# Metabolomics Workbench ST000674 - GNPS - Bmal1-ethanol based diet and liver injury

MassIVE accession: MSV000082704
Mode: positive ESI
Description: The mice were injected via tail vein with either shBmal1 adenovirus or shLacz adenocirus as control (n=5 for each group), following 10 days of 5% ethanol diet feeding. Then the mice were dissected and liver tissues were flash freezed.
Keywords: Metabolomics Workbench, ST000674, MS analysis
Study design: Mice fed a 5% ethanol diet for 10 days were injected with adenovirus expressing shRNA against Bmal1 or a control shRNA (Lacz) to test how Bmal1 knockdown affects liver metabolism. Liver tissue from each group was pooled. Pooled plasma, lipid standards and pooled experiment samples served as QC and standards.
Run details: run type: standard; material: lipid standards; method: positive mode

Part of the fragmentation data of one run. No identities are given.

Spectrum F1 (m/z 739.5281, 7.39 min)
dominant (over 50%):
739.5321
major (15 to 50%):
556.5059 579.5411 680.4935
minor (4 to 15%):
568.2098 580.5394 586.2283
trace (up to 4%):
445.2076 543.1840 581.2076 599.2040 629.2604 715.4540

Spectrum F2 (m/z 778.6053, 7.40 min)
dominant (over 50%):
778.6082
major (15 to 50%):
579.5361 720.5551
trace (up to 4%):
59.0634 720.6010 743.6301

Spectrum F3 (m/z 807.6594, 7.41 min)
dominant (over 50%):
579.5365 720.5560 807.6534
minor (4 to 15%):
580.5409 624.5801 748.5601
trace (up to 4%):
624.5567

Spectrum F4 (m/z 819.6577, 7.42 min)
dominant (over 50%):
759.5068
minor (4 to 15%):
579.5340 716.4608 720.5549 758.5005
trace (up to 4%):
446.2064 819.6602

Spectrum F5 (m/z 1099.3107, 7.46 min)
dominant (over 50%):
1099.3025
major (15 to 50%):
579.5355
minor (4 to 15%):
720.5558
trace (up to 4%):
59.0633 742.5428 851.4615 894.5119

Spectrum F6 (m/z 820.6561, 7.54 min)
dominant (over 50%):
762.6029
major (15 to 50%):
820.6554
minor (4 to 15%):
184.0733

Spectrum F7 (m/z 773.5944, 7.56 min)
dominant (over 50%):
762.6033
major (15 to 50%):
184.0741 773.5954
minor (4 to 15%):
601.5203 725.5023 725.5311 763.6067
trace (up to 4%):
579.5336 726.5178

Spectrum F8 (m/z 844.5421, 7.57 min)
dominant (over 50%):
784.5842 844.5488
major (15 to 50%):
786.5867
minor (4 to 15%):
492.3362 601.5253 666.4296 725.5212
trace (up to 4%):
579.5408 601.4987

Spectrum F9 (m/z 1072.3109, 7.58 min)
dominant (over 50%):
1072.3103
major (15 to 50%):
355.0719 371.1032 429.0910 445.1223 1037.2751
minor (4 to 15%):
281.0529 341.0198 503.1102
trace (up to 4%):
207.0327 221.0851 223.0639 267.0001 297.0836 415.0366 519.1418 577.1281 593.1604 799.1856 815.2185 1021.2451

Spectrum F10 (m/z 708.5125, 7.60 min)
dominant (over 50%):
663.4529 708.5146
major (15 to 50%):
495.2647 551.3303 607.3929
minor (4 to 15%):
439.2046

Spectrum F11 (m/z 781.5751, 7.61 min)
dominant (over 50%):
781.5756
minor (4 to 15%):
118.1233 492.3371 492.3544 646.4423 741.4717 762.6069
trace (up to 4%):
119.1277 184.0785 433.2746 492.2845 492.3130 579.5302 598.5573 654.2867 722.5587 779.0717

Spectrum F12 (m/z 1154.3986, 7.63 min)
dominant (over 50%):
762.6009 784.5824 1154.3901
major (15 to 50%):
784.6191
minor (4 to 15%):
184.0728 725.5040 763.6172 785.6101
trace (up to 4%):
100.1110 786.5826

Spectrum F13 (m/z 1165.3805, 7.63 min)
dominant (over 50%):
784.5862 1165.3832
minor (4 to 15%):
725.5175 785.5865
trace (up to 4%):
601.5197

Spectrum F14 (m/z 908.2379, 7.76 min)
dominant (over 50%):
908.2410
major (15 to 50%):
355.0708 371.1040 445.1210
minor (4 to 15%):
281.0526 341.0192 429.0901
trace (up to 4%):
223.0632 266.9986 297.0833 415.0396 447.1003 503.1154 519.1443 521.1151 784.5814

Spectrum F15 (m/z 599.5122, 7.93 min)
dominant (over 50%):
599.5172
major (15 to 50%):
59.0633
minor (4 to 15%):
209.0794 413.2687
trace (up to 4%):
88.1134

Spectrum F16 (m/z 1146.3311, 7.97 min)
dominant (over 50%):
1146.3259
major (15 to 50%):
355.0705 371.1020 429.0894 1111.2919
minor (4 to 15%):
281.0509 341.0181 445.1211 503.1089
trace (up to 4%):
221.0846 223.0630 266.9993 295.1021 297.0820 415.0384 519.1393 577.1264 651.1459 741.1964 873.2032 889.2316 1095.2598

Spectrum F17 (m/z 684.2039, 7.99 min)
dominant (over 50%):
684.2038
major (15 to 50%):
341.0183 429.0896
minor (4 to 15%):
221.0842 355.0704
trace (up to 4%):
147.0658 207.0324 266.9995 281.0518 295.1027 324.9879 400.9860 489.0547

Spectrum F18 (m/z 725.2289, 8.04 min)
dominant (over 50%):
725.2296
major (15 to 50%):
59.0628
minor (4 to 15%):
335.1299 413.2697
trace (up to 4%):
335.2468 492.3309 664.9878 665.1025

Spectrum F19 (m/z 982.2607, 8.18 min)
dominant (over 50%):
982.2620
major (15 to 50%):
355.0713 371.1032
minor (4 to 15%):
281.0529 341.0197 429.0910 445.1208
trace (up to 4%):
223.0659 267.0000 297.0840 415.0370 503.1084 519.1381 521.1205

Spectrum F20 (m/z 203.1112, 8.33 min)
dominant (over 50%):
82.9978 101.0074 143.0537
major (15 to 50%):
101.9497 120.9414 143.0160 161.9694
minor (4 to 15%):
60.0492 102.0925 102.1256 119.0220 142.9797 188.1306

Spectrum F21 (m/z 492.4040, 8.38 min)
dominant (over 50%):
102.1285 492.4060
minor (4 to 15%):
307.1085 363.1730 419.2353 475.2945
trace (up to 4%):
251.0447 411.0945

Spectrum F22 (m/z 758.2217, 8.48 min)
dominant (over 50%):
758.2234
major (15 to 50%):
281.0520
minor (4 to 15%):
341.0191 355.0709 415.0371 429.0899 503.1075
trace (up to 4%):
147.0656 207.0323 221.0851 266.9991 295.1033 326.9670 741.1959

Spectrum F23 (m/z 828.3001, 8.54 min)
dominant (over 50%):
828.2985
major (15 to 50%):
88.1123
minor (4 to 15%):
739.3230

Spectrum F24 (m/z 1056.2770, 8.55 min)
dominant (over 50%):
1056.2811
major (15 to 50%):
371.1028
minor (4 to 15%):
341.0187 355.0701 429.0895 445.1219
trace (up to 4%):
223.0636 267.0003 281.0509 297.0813 503.1087 519.1409

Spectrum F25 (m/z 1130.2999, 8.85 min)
dominant (over 50%):
1130.2969
major (15 to 50%):
371.1024
minor (4 to 15%):
341.0190 355.0713 429.0894 445.1204
trace (up to 4%):
223.0644 266.9991 281.0513 297.0811 415.0404 503.1097 519.1383

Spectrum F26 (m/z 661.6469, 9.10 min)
dominant (over 50%):
626.6147
minor (4 to 15%):
346.3376 360.3539 661.6526
trace (up to 4%):
644.6296

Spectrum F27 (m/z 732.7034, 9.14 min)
dominant (over 50%):
732.7015
minor (4 to 15%):
88.1131 547.3345
trace (up to 4%):
89.0596 133.0861 177.1131 715.5165

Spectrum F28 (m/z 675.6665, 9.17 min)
dominant (over 50%):
640.6294
major (15 to 50%):
360.3532
minor (4 to 15%):
675.6677
trace (up to 4%):
658.6406

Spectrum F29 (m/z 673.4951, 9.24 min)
dominant (over 50%):
638.6134
major (15 to 50%):
639.6450
minor (4 to 15%):
358.3404 664.6348

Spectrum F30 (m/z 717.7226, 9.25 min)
dominant (over 50%):
59.0640
major (15 to 50%):
184.0748 640.6298
minor (4 to 15%):
60.0660 60.0838 699.5439
trace (up to 4%):
88.1129

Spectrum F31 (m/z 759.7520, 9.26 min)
dominant (over 50%):
759.7535
major (15 to 50%):
102.1297 337.2417 640.6359 696.5854
minor (4 to 15%):
100.1129 101.1172 102.0933 696.6066 699.6079
trace (up to 4%):
83.0938 184.0719 338.2426 339.2414 360.3538 397.2979 658.6154 697.5929 698.5826 699.5570 699.5778 741.5888

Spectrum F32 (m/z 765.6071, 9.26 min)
dominant (over 50%):
680.6228 765.6007
major (15 to 50%):
580.5433
minor (4 to 15%):
703.6089

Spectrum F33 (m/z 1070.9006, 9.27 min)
dominant (over 50%):
413.2682 680.6259 1070.9020

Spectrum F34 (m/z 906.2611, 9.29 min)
dominant (over 50%):
906.2616
major (15 to 50%):
429.0910
minor (4 to 15%):
281.0521 341.0184 355.0700
trace (up to 4%):
147.0658 207.0327 221.0851 267.0002 295.1041 369.1224 400.9845 415.0413 503.1078 577.1255 889.2373

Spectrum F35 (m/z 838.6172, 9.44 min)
dominant (over 50%):
838.6282
major (15 to 50%):
761.5081 773.5438 791.5554
minor (4 to 15%):
821.6047
trace (up to 4%):
521.2614 803.5854

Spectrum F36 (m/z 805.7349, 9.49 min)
dominant (over 50%):
805.7407
major (15 to 50%):
281.0529 341.0188 355.0709 356.0727 371.1031 372.1031 429.0906
minor (4 to 15%):
207.0326 223.0632 267.0001 282.0539 283.0495 297.0826 342.0192 343.0147 357.0702 373.1024 413.2652 414.2691 430.0912 431.0892 445.1220 446.1227 447.1181 501.6954 745.5165 745.6291

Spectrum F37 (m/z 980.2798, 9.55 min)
dominant (over 50%):
980.2819
minor (4 to 15%):
281.0521 341.0196 355.0722 429.0908 503.1089
trace (up to 4%):
147.0662 207.0333 221.0849 266.9999 295.1044 369.1231 415.0386 963.2565 963.7313

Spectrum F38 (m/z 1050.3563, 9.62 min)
dominant (over 50%):
1050.3578
major (15 to 50%):
88.1135
minor (4 to 15%):
937.5809 955.4856 997.6639 1015.8527
trace (up to 4%):
355.0770 563.0776 729.5259 880.3634 936.5582 967.4970 985.5353 988.2631 990.3852 996.6714 999.8064 1014.3837 1014.4219 1014.4871 1015.7022 1015.8294 1032.1974 1041.1718

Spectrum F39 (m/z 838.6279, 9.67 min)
dominant (over 50%):
838.6301
major (15 to 50%):
761.5090 773.5430 791.5536
trace (up to 4%):
521.2624 803.5939 821.6050

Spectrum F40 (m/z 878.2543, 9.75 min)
dominant (over 50%):
355.0717 371.1031 878.2565
major (15 to 50%):
281.0522 341.0199 429.0914 445.1215
minor (4 to 15%):
207.0337 223.0641 267.0012 297.0839 415.0382 503.1102
trace (up to 4%):
221.0869 372.1050 519.1393

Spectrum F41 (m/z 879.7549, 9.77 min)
dominant (over 50%):
879.7576
major (15 to 50%):
281.0522 341.0196 355.0712 356.0716 371.1036 372.1051 429.0907 445.1219
minor (4 to 15%):
207.0324 223.0632 266.9991 282.0534 297.0838 342.0194 357.0696 373.1019 430.0907 431.0922 446.1229 447.1192 503.1132
trace (up to 4%):
268.0009 283.0492 343.0167 358.0713 504.1107 505.1016

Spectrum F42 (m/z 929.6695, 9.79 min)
dominant (over 50%):
818.5162 832.5276 848.5668 864.5909 894.6468
major (15 to 50%):
593.2723 594.2662 792.5748 844.5696 846.5881
minor (4 to 15%):
539.4056 580.2633 594.2477 742.6035 748.5135 762.5000 762.5309 784.6216 792.5446 817.5177 831.5086 834.5519 852.6045 860.5801 860.6149 864.6202 878.6040 912.6766

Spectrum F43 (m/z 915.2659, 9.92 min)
dominant (over 50%):
355.0714 371.1021 915.2648
major (15 to 50%):
281.0517 341.0193 429.0904 445.1219
minor (4 to 15%):
207.0322 223.0635 267.0010 297.0813 503.1105 519.1359
trace (up to 4%):
221.0845 356.0718 372.1056 415.0379

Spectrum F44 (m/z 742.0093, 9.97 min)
dominant (over 50%):
742.0099
major (15 to 50%):
577.8531
minor (4 to 15%):
659.9317
trace (up to 4%):
576.8467

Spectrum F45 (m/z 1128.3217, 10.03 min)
dominant (over 50%):
1128.3169
minor (4 to 15%):
281.0518 355.0704 429.0900 503.1089
trace (up to 4%):
207.0328 221.0845 295.1036 341.0181 369.1234 415.0379 577.1277 651.1464 1111.2887

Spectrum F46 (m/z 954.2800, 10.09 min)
dominant (over 50%):
954.2766
major (15 to 50%):
281.0525 341.0208 355.0690 356.0659 371.1049 445.1225 907.6288 937.7605
minor (4 to 15%):
282.0532 342.0241 343.0177 357.0697 372.1073 373.0943 373.1099 429.0891 430.0987 431.0830 446.1247 447.1185 448.1216 504.1024 623.2838 846.5390 847.5545 847.5811 937.6830

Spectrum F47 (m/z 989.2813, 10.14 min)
dominant (over 50%):
355.0705 989.2858
major (15 to 50%):
281.0524 341.0197 371.1013 429.0901 445.1218
minor (4 to 15%):
223.0636 266.9989 297.0822 503.1091
trace (up to 4%):
207.0329 221.0842 295.1022 356.0738 372.1024 415.0370 519.1373 888.2403

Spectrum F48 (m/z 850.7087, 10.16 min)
dominant (over 50%):
799.6311 815.6630 850.7029
major (15 to 50%):
547.3475 785.6109 833.6703
minor (4 to 15%):
295.0664 533.3331 730.4362 763.6055 817.6444
trace (up to 4%):
281.0514 762.6125 803.6192

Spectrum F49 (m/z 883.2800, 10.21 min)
dominant (over 50%):
883.2800
major (15 to 50%):
578.8157 579.8232
minor (4 to 15%):
580.8293 581.8351 610.8773 611.8800 612.8849
trace (up to 4%):
577.8130 582.8326 609.8618 613.8929

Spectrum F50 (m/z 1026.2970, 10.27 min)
dominant (over 50%):
1026.2952
major (15 to 50%):
355.0709 371.1022 429.0896 445.1207
minor (4 to 15%):
267.0002 281.0526 297.0827 341.0187 503.1074
trace (up to 4%):
207.0325 221.0848 223.0629 372.1011 415.0359 519.1393

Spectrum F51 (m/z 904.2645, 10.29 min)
dominant (over 50%):
904.2673
major (15 to 50%):
598.8673 599.8730
minor (4 to 15%):
597.8635 613.8952 614.8958 615.8990
trace (up to 4%):
600.8738
